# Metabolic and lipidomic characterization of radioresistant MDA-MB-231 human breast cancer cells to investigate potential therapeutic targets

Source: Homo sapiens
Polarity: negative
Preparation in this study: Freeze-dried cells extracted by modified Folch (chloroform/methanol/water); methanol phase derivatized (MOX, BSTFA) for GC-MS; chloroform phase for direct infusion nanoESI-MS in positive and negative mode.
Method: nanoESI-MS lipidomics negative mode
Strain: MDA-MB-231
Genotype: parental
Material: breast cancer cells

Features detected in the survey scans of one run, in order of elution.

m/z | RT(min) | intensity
580.2 | 0.37 | 3.9e3
834.5 | 0.37 | 3.9e3
812.5 | 0.37 | 2.8e3
746.6 | 0.37 | 2.6e3
811.3 | 0.37 | 2.6e3
749.6 | 0.37 | 2.5e3
575.1 | 0.37 | 2.3e3
539.1 | 0.37 | 6.4e3
595.4 | 0.37 | 5.4e3
719.6 | 0.37 | 3.6e3
1040.5 | 0.37 | 3.5e3
577.1 | 0.37 | 3.4e3
805.4 | 0.37 | 3.1e3
600.1 | 0.37 | 3.1e3
549.9 | 0.37 | 3.1e3
792.4 | 0.37 | 2.8e3
581.7 | 0.37 | 2.6e3
650.0 | 0.37 | 2.3e3
816.5 | 0.37 | 2.3e3
569.6 | 0.37 | 2.3e3
789.5 | 0.37 | 6.1e3
578.2 | 0.37 | 5.0e3
540.1 | 0.37 | 3.8e3
864.6 | 0.37 | 3.8e3
833.6 | 0.37 | 3.2e3
579.6 | 0.37 | 2.6e3
777.5 | 0.37 | 2.6e3
641.2 | 0.37 | 2.3e3
616.1 | 0.38 | 5.5e3
612.2 | 0.38 | 5.3e3
863.3 | 0.38 | 4.8e3
718.6 | 0.38 | 4.5e3
808.5 | 0.38 | 4.4e3
1066.7 | 0.38 | 3.1e3
773.6 | 0.38 | 2.6e3
592.9 | 0.38 | 2.6e3
613.1 | 0.38 | 4.7e3
552.1 | 0.38 | 3.8e3
759.0 | 0.38 | 3.0e3
820.5 | 0.38 | 2.9e3
791.5 | 0.38 | 2.8e3
777.7 | 0.38 | 2.5e3
721.6 | 0.38 | 2.5e3
863.7 | 0.38 | 6.5e3
748.6 | 0.38 | 5.1e3
784.6 | 0.38 | 3.4e3
568.1 | 0.38 | 4.6e3
583.7 | 0.38 | 4.6e3
594.8 | 0.38 | 4.6e3
612.9 | 0.38 | 4.3e3
534.2 | 0.38 | 3.9e3
626.2 | 0.38 | 2.4e3
511.1 | 0.39 | 6.4e3
836.5 | 0.39 | 4.5e3
582.2 | 0.39 | 4.2e3
510.2 | 0.39 | 3.7e3
807.2 | 0.39 | 3.2e3
750.6 | 0.39 | 2.8e3
549.4 | 0.39 | 2.5e3
552.4 | 0.39 | 2.5e3
567.0 | 0.39 | 4.9e3
588.5 | 0.39 | 3.6e3
857.7 | 0.39 | 2.9e3
532.8 | 0.39 | 2.7e3
635.2 | 0.39 | 2.6e3
567.4 | 0.39 | 3.8e3
693.5 | 0.39 | 2.8e3
838.6 | 0.39 | 2.7e3
1041.8 | 0.39 | 2.4e3
1036.9 | 0.39 | 2.3e3
873.5 | 0.39 | 2.3e3
718.6 | 0.39 | 4.0e3
1066.1 | 0.39 | 2.8e3
597.9 | 0.39 | 2.3e3
835.6 | 0.39 | 6.4e3
631.9 | 0.39 | 2.5e3
889.8 | 0.39 | 2.4e3
859.6 | 0.39 | 2.4e3
793.4 | 0.39 | 2.3e3
747.6 | 0.40 | 6.2e3
578.0 | 0.40 | 4.9e3
616.3 | 0.40 | 4.8e3
511.8 | 0.40 | 2.8e3
1039.7 | 0.40 | 2.6e3
511.3 | 0.40 | 5.0e3
759.2 | 0.40 | 4.5e3
559.7 | 0.40 | 4.4e3
775.5 | 0.40 | 3.4e3
819.5 | 0.40 | 3.3e3
632.9 | 0.40 | 3.0e3
642.0 | 0.40 | 2.7e3
1014.5 | 0.40 | 2.4e3
506.7 | 0.40 | 2.3e3
611.8 | 0.40 | 5.4e3
789.1 | 0.40 | 4.6e3
534.2 | 0.40 | 4.2e3
533.2 | 0.40 | 3.2e3
512.1 | 0.40 | 3.0e3
1040.4 | 0.40 | 2.6e3
807.6 | 0.40 | 5.9e3
